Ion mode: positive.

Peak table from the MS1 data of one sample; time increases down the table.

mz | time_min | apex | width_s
263.960 | 14.68 | 1.0e2 | 9
573.490 | 14.68 | 7.4e1 | 7
641.297 | 14.68 | 5.1e1 | 6
245.225 | 14.68 | 4.8e1 | 11
488.229 | 14.68 | 4.7e1 | 16
541.389 | 14.68 | 4.5e1 | 11
262.846 | 14.69 | 1.6e2 | 8
264.543 | 14.69 | 1.4e2 | 8
494.328 | 14.69 | 1.4e2 | 41
264.867 | 14.69 | 9.2e1 | 9
721.444 | 14.69 | 4.7e1 | 10
879.520 | 14.70 | 8.1e1 | 13
626.283 | 14.70 | 8.0e1 | 6
265.071 | 14.70 | 6.0e1 | 7
756.466 | 14.70 | 5.1e1 | 11
223.188 | 14.70 | 4.1e1 | 7
292.232 | 14.71 | 2.0e2 | 11
777.448 | 14.71 | 5.5e1 | 10
817.499 | 14.71 | 5.3e1 | 8
711.514 | 14.71 | 4.7e1 | 7
326.234 | 14.71 | 4.3e1 | 7
278.251 | 14.71 | 1.5e2 | 10
177.056 | 14.71 | 6.1e1 | 42
649.408 | 14.71 | 5.6e1 | 5
473.260 | 14.71 | 4.4e1 | 19
311.248 | 14.71 | 4.3e1 | 6
238.186 | 14.72 | 5.3e1 | 7
733.465 | 14.72 | 4.4e1 | 8
642.293 | 14.72 | 4.2e1 | 5
710.502 | 14.73 | 1.3e2 | 12
879.530 | 14.73 | 6.3e1 | 5
293.234 | 14.73 | 4.8e1 | 10
956.452 | 14.73 | 4.1e1 | 8
222.186 | 14.74 | 2.1e2 | 10
264.198 | 14.74 | 1.5e2 | 8
709.487 | 14.74 | 1.3e2 | 81
270.288 | 14.74 | 9.8e1 | 4
799.469 | 14.74 | 9.0e1 | 8
495.328 | 14.74 | 4.3e1 | 6
759.424 | 14.74 | 4.2e1 | 10
919.517 | 14.75 | 1.1e2 | 25
743.442 | 14.75 | 8.6e1 | 7
244.952 | 14.75 | 5.1e1 | 13
506.196 | 14.76 | 8.2e1 | 18
626.277 | 14.76 | 8.1e1 | 8
817.490 | 14.76 | 5.0e1 | 4
557.166 | 14.76 | 4.5e1 | 8
595.462 | 14.76 | 4.2e1 | 7
544.193 | 14.76 | 4.1e1 | 16
641.301 | 14.77 | 1.0e2 | 7
607.302 | 14.77 | 5.1e1 | 4
672.287 | 14.77 | 4.7e1 | 6
657.292 | 14.78 | 8.7e1 | 12
265.263 | 14.78 | 5.4e1 | 9
794.516 | 14.78 | 4.5e1 | 14
339.285 | 14.79 | 7.8e1 | 12
835.479 | 14.79 | 4.2e1 | 8
659.307 | 14.80 | 1.2e2 | 8
685.296 | 14.80 | 1.2e2 | 5
686.289 | 14.80 | 6.3e1 | 6
269.180 | 14.80 | 5.4e1 | 16
555.162 | 14.80 | 5.2e1 | 4
313.276 | 14.81 | 8.9e1 | 11
688.314 | 14.81 | 6.2e1 | 6
270.283 | 14.82 | 1.2e2 | 9
609.428 | 14.82 | 5.8e1 | 12
632.416 | 14.82 | 5.4e1 | 9
954.455 | 14.82 | 6.3e1 | 7
634.426 | 14.82 | 5.9e1 | 8
765.446 | 14.82 | 5.6e1 | 20
704.315 | 14.82 | 4.8e1 | 3
383.265 | 14.82 | 4.5e1 | 6
487.226 | 14.83 | 1.9e2 | 41
685.288 | 14.83 | 1.2e2 | 9
383.257 | 14.83 | 6.0e1 | 7
317.212 | 14.83 | 4.8e1 | 3
719.304 | 14.83 | 4.5e1 | 5
480.313 | 14.84 | 9.4e1 | 21
703.293 | 14.84 | 8.0e1 | 5
786.495 | 14.84 | 6.0e1 | 11
584.439 | 14.84 | 5.3e1 | 11
691.296 | 14.84 | 5.3e1 | 11
1084.235 | 14.84 | 4.7e1 | 3
265.253 | 14.84 | 4.3e1 | 7
687.300 | 14.85 | 1.4e2 | 9
618.428 | 14.85 | 6.4e1 | 8
585.221 | 14.85 | 4.8e1 | 12
658.303 | 14.86 | 7.8e1 | 8
313.273 | 14.86 | 6.3e1 | 5
269.174 | 14.86 | 5.5e1 | 4
755.469 | 14.87 | 7.9e1 | 5
363.141 | 14.87 | 5.3e1 | 9
284.290 | 14.87 | 5.0e1 | 6
381.247 | 14.87 | 4.9e1 | 14
739.443 | 14.87 | 4.4e1 | 4
572.467 | 14.87 | 4.2e1 | 18
631.404 | 14.87 | 8.4e1 | 6
778.532 | 14.89 | 9.1e1 | 4
747.459 | 14.89 | 6.1e1 | 7
701.305 | 14.89 | 4.3e1 | 3
732.464 | 14.90 | 4.5e1 | 6
777.452 | 14.90 | 4.5e1 | 3
732.565 | 14.90 | 4.4e1 | 4
472.255 | 14.91 | 1.6e2 | 43
573.491 | 14.91 | 7.5e1 | 14
749.483 | 14.91 | 5.1e1 | 6
270.281 | 14.91 | 5.0e1 | 3
733.480 | 14.91 | 4.2e1 | 5
245.226 | 14.91 | 4.1e1 | 8
608.270 | 14.92 | 1.9e2 | 3
726.507 | 14.92 | 9.0e1 | 6
243.886 | 14.92 | 7.1e1 | 10
707.462 | 14.92 | 5.3e1 | 5
488.225 | 14.92 | 4.8e1 | 5
631.267 | 14.92 | 4.6e1 | 3
391.285 | 14.92 | 4.6e1 | 7
731.471 | 14.93 | 1.1e2 | 16
337.171 | 14.93 | 9.3e1 | 6
242.955 | 14.93 | 6.9e1 | 7
354.336 | 14.93 | 6.1e1 | 8
354.329 | 14.93 | 5.4e1 | 6
748.479 | 14.94 | 7.9e1 | 5
281.249 | 14.94 | 6.7e1 | 9
658.280 | 14.95 | 5.7e1 | 5
641.287 | 14.96 | 1.0e2 | 11
676.191 | 14.96 | 9.6e1 | 6
726.516 | 14.96 | 5.0e1 | 3
1229.549 | 14.97 | 1.5e2 | 7
1092.538 | 14.98 | 6.6e1 | 11
666.280 | 14.98 | 4.1e1 | 3
657.283 | 14.98 | 1.5e2 | 11
1091.519 | 14.98 | 9.4e1 | 7
1295.515 | 14.98 | 4.6e1 | 8
809.556 | 14.98 | 4.5e1 | 3
692.270 | 14.99 | 9.0e1 | 6
700.276 | 14.99 | 8.9e1 | 10
676.291 | 14.99 | 6.9e1 | 5
627.001 | 14.99 | 5.7e1 | 6
1298.474 | 14.99 | 4.9e1 | 4
959.364 | 14.99 | 4.3e1 | 8
626.081 | 15.00 | 2.1e2 | 6
726.286 | 15.00 | 1.7e2 | 8
1069.537 | 15.00 | 1.5e2 | 7
1255.525 | 15.00 | 1.2e2 | 8
1273.535 | 15.00 | 1.2e2 | 9
661.256 | 15.00 | 8.1e1 | 5
727.176 | 15.00 | 6.5e1 | 10
762.215 | 15.00 | 6.3e1 | 6
1293.538 | 15.00 | 5.9e1 | 8
1311.530 | 15.00 | 5.6e1 | 7
140.990 | 15.00 | 5.3e1 | 5
731.256 | 15.00 | 5.3e1 | 4
1242.067 | 15.00 | 5.2e1 | 6
622.544 | 15.01 | 1.6e2 | 7
710.290 | 15.01 | 1.5e2 | 9
1255.542 | 15.01 | 1.3e2 | 7
717.277 | 15.01 | 1.1e2 | 11
683.269 | 15.01 | 1.1e2 | 9
692.282 | 15.01 | 1.0e2 | 9
742.279 | 15.01 | 1.0e2 | 5
722.289 | 15.01 | 8.4e1 | 9
1329.757 | 15.01 | 7.4e1 | 7
1292.553 | 15.01 | 7.3e1 | 9
1298.496 | 15.01 | 6.2e1 | 7
1349.460 | 15.01 | 6.0e1 | 4
713.284 | 15.01 | 5.1e1 | 4
1315.562 | 15.01 | 4.4e1 | 7
765.273 | 15.01 | 4.2e1 | 4
701.273 | 15.02 | 2.1e2 | 10
1279.511 | 15.02 | 2.0e2 | 10
699.274 | 15.02 | 1.9e2 | 10
683.279 | 15.02 | 1.3e2 | 7
1244.066 | 15.02 | 1.1e2 | 6
665.272 | 15.02 | 1.0e2 | 9
600.420 | 15.02 | 9.1e1 | 10
1307.550 | 15.02 | 8.6e1 | 6
697.273 | 15.02 | 7.3e1 | 9
712.299 | 15.02 | 5.9e1 | 4
1239.540 | 15.02 | 5.2e1 | 7
749.279 | 15.02 | 5.0e1 | 7
740.294 | 15.02 | 4.2e1 | 4
651.258 | 15.03 | 2.1e2 | 11
708.276 | 15.03 | 2.0e2 | 9
667.277 | 15.03 | 1.4e2 | 7
660.249 | 15.03 | 1.4e2 | 11
695.300 | 15.03 | 1.3e2 | 7
737.277 | 15.03 | 1.1e2 | 8
682.271 | 15.03 | 9.5e1 | 3
626.591 | 15.03 | 8.3e1 | 6
1347.472 | 15.03 | 6.3e1 | 7
101.508 | 15.03 | 5.9e1 | 40
723.279 | 15.03 | 4.8e1 | 8
1239.516 | 15.03 | 4.6e1 | 5
959.860 | 15.03 | 4.3e1 | 3
719.269 | 15.04 | 1.9e2 | 10
626.475 | 15.04 | 7.8e1 | 4
1271.531 | 15.04 | 6.8e1 | 9
733.271 | 15.04 | 5.8e1 | 8
1350.449 | 15.04 | 5.3e1 | 8
1305.532 | 15.04 | 5.1e1 | 7
609.437 | 15.04 | 4.9e1 | 3
1348.454 | 15.04 | 4.8e1 | 5
270.280 | 15.04 | 4.8e1 | 18
724.276 | 15.04 | 4.2e1 | 7
668.272 | 15.04 | 1.4e2 | 11
1290.540 | 15.04 | 8.4e1 | 8
1307.527 | 15.04 | 7.5e1 | 3
801.480 | 15.04 | 6.7e1 | 4
612.475 | 15.04 | 6.4e1 | 9
698.269 | 15.04 | 5.7e1 | 7
1314.556 | 15.04 | 5.4e1 | 3
1330.770 | 15.04 | 4.8e1 | 8
721.283 | 15.05 | 1.7e2 | 10
693.280 | 15.05 | 8.9e1 | 8
738.282 | 15.05 | 6.9e1 | 7
729.181 | 15.05 | 6.8e1 | 10
601.423 | 15.05 | 4.4e1 | 3
715.267 | 15.06 | 1.1e2 | 10
675.262 | 15.06 | 8.8e1 | 6
684.268 | 15.06 | 7.3e1 | 10
506.191 | 15.06 | 5.9e1 | 6
753.269 | 15.06 | 5.7e1 | 10
662.287 | 15.06 | 5.7e1 | 5
735.264 | 15.07 | 9.3e1 | 11
696.307 | 15.07 | 6.2e1 | 7
706.288 | 15.07 | 6.0e1 | 9
731.272 | 15.07 | 5.9e1 | 10
661.252 | 15.07 | 5.5e1 | 4
1272.511 | 15.07 | 5.3e1 | 4
645.272 | 15.08 | 8.8e1 | 12
666.275 | 15.08 | 5.4e1 | 6
799.471 | 15.09 | 5.3e1 | 8
628.283 | 15.10 | 8.9e1 | 5
627.291 | 15.11 | 2.0e2 | 10
745.495 | 15.11 | 1.7e2 | 6
780.535 | 15.11 | 8.2e1 | 7
732.470 | 15.11 | 4.8e1 | 5
425.380 | 15.11 | 4.3e1 | 16
611.471 | 15.12 | 1.7e2 | 12
975.574 | 15.12 | 1.4e2 | 12
313.275 | 15.12 | 1.1e2 | 10
778.545 | 15.12 | 8.5e1 | 14
432.264 | 15.12 | 7.6e1 | 5
801.469 | 15.13 | 1.6e2 | 7
143.961 | 15.13 | 7.1e1 | 50
262.253 | 15.13 | 6.7e1 | 6
661.262 | 15.13 | 6.0e1 | 3
117.962 | 15.13 | 5.8e1 | 33
401.204 | 15.13 | 4.5e1 | 6
115.966 | 15.14 | 1.4e2 | 36
732.479 | 15.14 | 8.4e1 | 14
734.472 | 15.14 | 5.5e1 | 3
756.488 | 15.14 | 5.0e1 | 4
727.494 | 15.15 | 8.8e1 | 6
748.473 | 15.15 | 5.5e1 | 8
397.165 | 15.15 | 5.4e1 | 4
450.277 | 15.15 | 4.8e1 | 4
649.414 | 15.15 | 4.7e1 | 4
112.017 | 15.15 | 1.5e2 | 32
736.500 | 15.15 | 6.2e1 | 7
636.425 | 15.15 | 6.1e1 | 11
263.243 | 15.15 | 4.8e1 | 11
642.306 | 15.16 | 2.1e2 | 5
829.516 | 15.16 | 9.8e1 | 6
665.393 | 15.16 | 8.1e1 | 9
472.256 | 15.16 | 7.8e1 | 11
633.438 | 15.16 | 7.0e1 | 5
700.475 | 15.16 | 5.0e1 | 5
111.520 | 15.16 | 4.8e1 | 15
789.500 | 15.17 | 1.3e2 | 18
705.433 | 15.17 | 9.0e1 | 5
727.503 | 15.17 | 7.1e1 | 7
733.478 | 15.17 | 7.0e1 | 7
273.258 | 15.17 | 6.6e1 | 5
716.536 | 15.17 | 5.0e1 | 11
243.887 | 15.18 | 6.8e1 | 8
628.501 | 15.18 | 5.7e1 | 3
741.462 | 15.18 | 4.4e1 | 5
399.170 | 15.18 | 4.3e1 | 6
139.989 | 15.18 | 4.1e1 | 49
703.289 | 15.19 | 1.4e2 | 10
138.981 | 15.19 | 8.3e1 | 30
735.294 | 15.19 | 6.4e1 | 7
685.286 | 15.20 | 2.1e2 | 8
668.288 | 15.20 | 1.8e2 | 5
769.563 | 15.20 | 1.3e2 | 7
692.299 | 15.20 | 9.8e1 | 6
591.503 | 15.20 | 9.4e1 | 4
775.512 | 15.20 | 8.5e1 | 7
573.491 | 15.20 | 7.5e1 | 11
739.450 | 15.20 | 5.2e1 | 16
791.498 | 15.20 | 4.8e1 | 7
605.248 | 15.20 | 2.1e2 | 8
672.282 | 15.20 | 1.0e2 | 10
707.293 | 15.20 | 1.0e2 | 6
598.495 | 15.20 | 1.0e2 | 11
633.432 | 15.20 | 7.3e1 | 4
717.267 | 15.20 | 6.0e1 | 4
601.431 | 15.20 | 6.0e1 | 5
101.010 | 15.20 | 5.3e1 | 33
604.240 | 15.20 | 4.9e1 | 5
647.402 | 15.20 | 4.9e1 | 11
627.466 | 15.20 | 4.8e1 | 5
588.240 | 15.20 | 4.7e1 | 6
699.409 | 15.20 | 4.7e1 | 7
721.283 | 15.20 | 4.6e1 | 5
751.293 | 15.20 | 4.1e1 | 6
1209.528 | 15.21 | 1.8e2 | 6
673.285 | 15.21 | 1.7e2 | 4
644.279 | 15.21 | 1.4e2 | 7
778.535 | 15.21 | 1.3e2 | 7
600.430 | 15.21 | 8.5e1 | 5
631.408 | 15.21 | 7.6e1 | 17
973.555 | 15.21 | 7.6e1 | 7
719.284 | 15.21 | 7.2e1 | 7
182.963 | 15.21 | 7.2e1 | 43
705.284 | 15.21 | 7.0e1 | 4
262.255 | 15.21 | 6.3e1 | 12
1177.500 | 15.21 | 5.7e1 | 7
733.275 | 15.21 | 4.7e1 | 4
636.258 | 15.21 | 4.3e1 | 5
431.261 | 15.22 | 2.0e2 | 4
583.432 | 15.22 | 1.5e2 | 6
1209.519 | 15.22 | 1.3e2 | 8
695.288 | 15.22 | 5.9e1 | 4
667.283 | 15.22 | 4.7e1 | 4
603.231 | 15.22 | 4.1e1 | 6
599.422 | 15.23 | 1.3e2 | 12
617.425 | 15.23 | 9.7e1 | 16
609.444 | 15.23 | 8.9e1 | 5
272.619 | 15.23 | 7.4e1 | 8
701.280 | 15.23 | 6.9e1 | 7
702.288 | 15.23 | 5.7e1 | 9
184.987 | 15.23 | 5.2e1 | 33
974.577 | 15.23 | 4.5e1 | 8
683.455 | 15.23 | 4.2e1 | 8
272.119 | 15.24 | 1.7e2 | 7
689.283 | 15.24 | 1.4e2 | 7
674.291 | 15.24 | 1.0e2 | 6
661.286 | 15.24 | 1.0e2 | 9
696.297 | 15.24 | 8.0e1 | 6
140.987 | 15.24 | 6.2e1 | 5
717.281 | 15.24 | 5.7e1 | 3
265.616 | 15.24 | 5.0e1 | 5
640.279 | 15.25 | 1.6e2 | 5
295.122 | 15.25 | 1.2e2 | 7
829.525 | 15.25 | 5.6e1 | 8
721.428 | 15.25 | 4.9e1 | 2
783.474 | 15.25 | 2.2e2 | 7
581.426 | 15.25 | 1.4e2 | 2
590.488 | 15.25 | 1.3e2 | 16
1181.531 | 15.25 | 1.1e2 | 4
696.287 | 15.25 | 8.0e1 | 8
799.444 | 15.25 | 7.9e1 | 6
779.538 | 15.25 | 7.1e1 | 8
1213.561 | 15.26 | 1.6e2 | 7
595.677 | 15.26 | 1.1e2 | 3
597.305 | 15.26 | 1.1e2 | 4
594.526 | 15.26 | 9.7e1 | 3
1182.528 | 15.26 | 7.3e1 | 5
719.275 | 15.26 | 6.4e1 | 3
429.375 | 15.26 | 5.2e1 | 10
632.259 | 15.26 | 5.0e1 | 8
802.484 | 15.26 | 4.9e1 | 6
714.288 | 15.26 | 4.4e1 | 6
793.528 | 15.26 | 4.3e1 | 5
595.516 | 15.27 | 2.1e2 | 3
1213.548 | 15.27 | 1.8e2 | 6
607.271 | 15.27 | 1.7e2 | 10
1185.557 | 15.27 | 1.6e2 | 6
608.270 | 15.27 | 1.5e2 | 7
596.510 | 15.27 | 1.5e2 | 5
276.270 | 15.27 | 1.5e2 | 9
629.281 | 15.27 | 1.1e2 | 6
649.212 | 15.27 | 1.0e2 | 7
594.682 | 15.27 | 6.6e1 | 5
701.458 | 15.27 | 4.2e1 | 3
680.274 | 15.28 | 7.9e1 | 3
664.275 | 15.28 | 5.4e1 | 7
715.198 | 15.28 | 5.0e1 | 5
595.832 | 15.29 | 1.4e2 | 7
689.272 | 15.29 | 9.3e1 | 3
661.298 | 15.29 | 8.8e1 | 8
734.465 | 15.29 | 5.0e1 | 5
778.534 | 15.30 | 1.2e2 | 15
676.281 | 15.30 | 9.8e1 | 4
572.477 | 15.30 | 8.0e1 | 12
727.513 | 15.30 | 6.8e1 | 3
615.265 | 15.31 | 1.9e2 | 8
631.246 | 15.31 | 1.1e2 | 8
645.277 | 15.31 | 5.8e1 | 8
791.497 | 15.31 | 5.4e1 | 3
650.214 | 15.31 | 5.3e1 | 8
745.472 | 15.31 | 6.1e1 | 3
758.580 | 15.31 | 5.0e1 | 6
612.294 | 15.32 | 9.6e1 | 7
429.370 | 15.32 | 5.0e1 | 3
338.275 | 15.32 | 4.8e1 | 5
610.281 | 15.33 | 1.4e2 | 8
685.267 | 15.33 | 6.4e1 | 3
